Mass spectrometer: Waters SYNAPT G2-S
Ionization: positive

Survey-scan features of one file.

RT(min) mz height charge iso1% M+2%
6.14 189.126 9.9e2 - - -
6.14 197.131 8.6e2 - - -
6.14 199.110 7.6e2 - - -
6.20 107.085 1.8e3 - - -
6.20 219.137 1.4e3 - - -
6.20 429.167 1.1e3 - - -
6.26 129.067 1.8e3 - - -
6.26 297.179 1.7e3 - - -
6.26 233.152 1.4e3 - - -
6.26 447.157 9.2e2 - - -
6.34 147.079 1.8e3 - - -
6.34 137.059 1.8e3 - - -
6.34 213.162 9.8e2 - - -
6.34 339.173 9.5e2 - - -
6.34 143.085 9.0e2 - - -
6.34 233.077 8.6e2 - - -
6.40 163.111 9.0e2 - - -
6.48 355.133 1.8e3 - - -
6.48 303.156 1.5e3 - - -
6.48 179.142 1.5e3 - - -
6.48 305.171 1.3e3 - - -
6.48 395.238 1.1e3 - - -
6.48 135.080 1.1e3 - - -
6.48 337.159 1.0e3 - - -
6.48 229.157 1.0e3 - - -
6.54 249.146 1.4e3 - - -
6.54 177.163 1.0e3 - - -
6.54 185.131 8.7e2 - - -
6.54 205.120 8.5e2 - - -
6.62 217.030 1.9e3 - - -
6.62 173.131 1.7e3 - - -
6.62 433.179 1.6e3 - - -
6.62 245.152 1.6e3 - - -
6.62 249.183 1.5e3 - - -
6.62 175.147 1.4e3 - - -
6.62 463.188 1.4e3 - - -
6.62 339.176 1.2e3 - - -
6.62 289.140 1.1e3 - - -
6.62 191.142 8.6e2 - - -
6.68 109.101 1.7e3 - - -
6.68 235.167 1.6e3 - - -
6.68 263.161 1.5e3 - - -
6.68 295.225 1.5e3 - - -
6.68 273.145 1.4e3 - - -
6.68 275.198 1.1e3 - - -
6.68 289.177 9.4e2 - - -
6.68 261.182 8.2e2 - - -
6.68 215.142 7.3e2 - - -
6.68 299.234 7.1e2 - - -
6.68 333.203 6.8e2 - - -
6.68 307.149 6.7e2 - - -
6.74 203.142 1.8e3 - - -
6.74 379.242 1.5e3 - - -
6.74 371.255 1.5e3 - - -
6.74 395.202 1.4e3 - - -
6.74 469.199 1.0e3 - - -
6.74 307.187 7.9e2 - - -
6.74 589.292 7.3e2 - - -
6.74 165.126 6.4e2 - - -
6.74 271.168 6.0e2 - - -
6.82 337.249 1.6e3 - - -
6.82 509.231 1.1e3 - - -
6.82 393.220 1.1e3 - - -
6.82 309.166 8.7e2 - - -
6.82 447.288 5.9e2 - - -
6.88 365.191 1.6e3 - - -
6.88 149.132 1.5e3 - - -
6.88 269.225 1.0e3 - - -
6.88 520.304 9.6e2 - - -
6.88 347.181 9.4e2 - - -
6.88 375.210 6.0e2 - - -
6.88 361.198 5.8e2 - - -
6.96 377.226 1.3e3 - - -
6.96 391.207 1.3e3 - - -
6.96 335.216 6.9e2 - - -
6.96 319.224 6.6e2 - - -
6.96 205.193 6.6e2 - - -
7.02 379.208 1.7e3 - - -
7.02 350.228 1.4e3 - - -
7.02 247.130 1.1e3 - - -
7.02 397.218 9.1e2 - - -
7.02 215.178 7.8e2 - - -
7.02 393.223 6.9e2 - - -
7.02 303.191 6.4e2 - - -
7.02 411.233 5.5e2 - - -
7.10 339.264 1.7e3 - - -
7.10 331.187 1.2e3 - - -
7.10 325.211 8.8e2 - - -
7.10 523.282 6.2e2 - - -
7.10 235.204 5.5e2 - - -
7.10 181.122 4.9e2 - - -
7.16 467.220 1.3e3 - - -
7.16 171.148 1.1e3 - - -
7.16 377.228 8.3e2 - - -
7.16 174.128 4.3e2 - - -
7.22 383.328 1.2e3 - - -
7.22 308.204 1.0e3 - - -
7.22 285.182 4.9e2 - - -
7.22 491.221 4.0e2 - - -
7.22 209.153 3.8e2 - - -
7.22 493.236 3.8e2 - - -
7.22 245.150 3.7e2 - - -
7.22 153.067 3.2e2 - - -
7.30 419.238 1.5e3 - - -
7.30 243.208 5.0e2 - - -
7.36 117.959 8.2e2 - - -
7.36 297.183 6.7e2 - - -
7.36 335.181 5.8e2 - - -
7.36 293.208 5.0e2 - - -
7.36 100.509 4.6e2 - - -
7.36 301.138 4.4e2 - - -
7.36 317.171 2.5e2 - - -
7.44 495.250 1.2e3 - - -
7.44 441.182 1.1e3 - - -
7.44 537.260 8.9e2 - - -
7.44 414.268 5.6e2 - - -
7.44 527.319 4.9e2 - - -
7.44 185.113 3.5e2 - - -
7.44 385.176 2.5e2 - - -
7.44 218.108 1.7e2 - - -
7.49 115.963 1.9e3 - - -
7.49 149.022 1.5e3 - - -
7.49 193.129 3.5e2 - - -
7.49 152.022 2.8e2 - - -
7.49 245.225 2.6e2 - - -
7.49 472.254 2.4e2 - - -
7.49 140.961 2.3e2 - - -
7.57 179.104 1.1e3 - - -
7.57 537.297 1.1e3 - - -
7.57 323.179 1.1e3 - - -
7.63 361.145 3.6e2 - - -
7.63 269.171 3.5e2 - - -
7.63 331.208 2.2e2 - - -
7.69 491.258 7.5e2 - - -
7.69 447.231 7.0e2 - - -
7.69 317.136 4.0e2 - - -
7.69 288.921 1.8e2 - - -
7.77 421.216 1.6e3 - - -
7.77 443.197 1.1e3 - - -
7.77 291.190 2.1e2 - - -
7.82 259.166 7.4e2 - - -
7.82 218.156 3.6e2 - - -
7.90 305.155 3.2e2 - - -
7.90 243.119 2.7e2 - - -
7.90 215.088 2.5e2 - - -
7.90 116.962 2.4e2 - - -
7.90 104.070 2.1e2 - - -
7.96 249.181 1.1e3 - - -
7.96 121.028 8.1e2 - - -
7.96 181.071 6.2e2 - - -
7.96 174.081 2.1e2 - - -
7.96 108.067 1.9e2 - - -
8.04 323.160 4.6e2 - - -
8.04 296.293 4.6e2 - - -
8.04 235.205 3.5e2 - - -
8.04 137.963 1.9e2 - - -
8.09 351.210 8.8e2 - - -
8.09 429.236 4.4e2 - - -
8.09 174.089 4.3e2 - - -
8.09 245.100 2.4e2 - - -
8.09 297.239 1.8e2 - - -
8.09 197.129 1.4e2 - - -
8.15 354.282 1.6e3 - - -
8.15 367.243 8.7e2 - - -
8.15 165.990 5.0e2 - - -
8.15 112.966 3.2e2 - - -
8.15 414.261 3.0e2 - - -
8.15 335.126 2.1e2 - - -
8.15 152.070 2.1e2 - - -
8.23 236.165 4.5e2 - - -
8.23 301.158 2.5e2 - - -
8.23 331.221 1.9e2 - - -
8.29 200.200 1.7e3 - - -
8.29 286.308 7.8e2 - - -
8.29 325.197 4.1e2 - - -
8.29 331.207 2.9e2 - - -
8.29 132.055 2.7e2 - - -
8.29 224.028 2.2e2 - - -
8.37 194.116 9.6e2 - - -
8.37 329.205 8.5e2 - - -
8.37 436.341 8.3e2 - - -
8.37 321.201 5.5e2 - - -
8.37 226.156 2.8e2 - - -
8.37 283.223 2.6e2 - - -
8.37 221.113 2.1e2 - - -
8.37 125.070 1.8e2 - - -
8.42 304.298 1.3e3 - - -
8.42 311.124 4.3e2 - - -
8.42 185.115 3.1e2 - - -
8.42 101.964 2.8e2 - - -
8.42 133.974 2.8e2 - - -
8.42 159.116 2.5e2 - - -
8.42 229.068 2.5e2 - - -
8.42 321.238 2.0e2 - - -
8.42 242.921 1.7e2 - - -
8.50 141.983 1.7e3 - - -
8.50 123.092 3.1e2 - - -
8.50 362.924 2.5e2 - - -
8.62 269.207 1.7e3 - - -
8.62 313.233 1.6e3 - - -
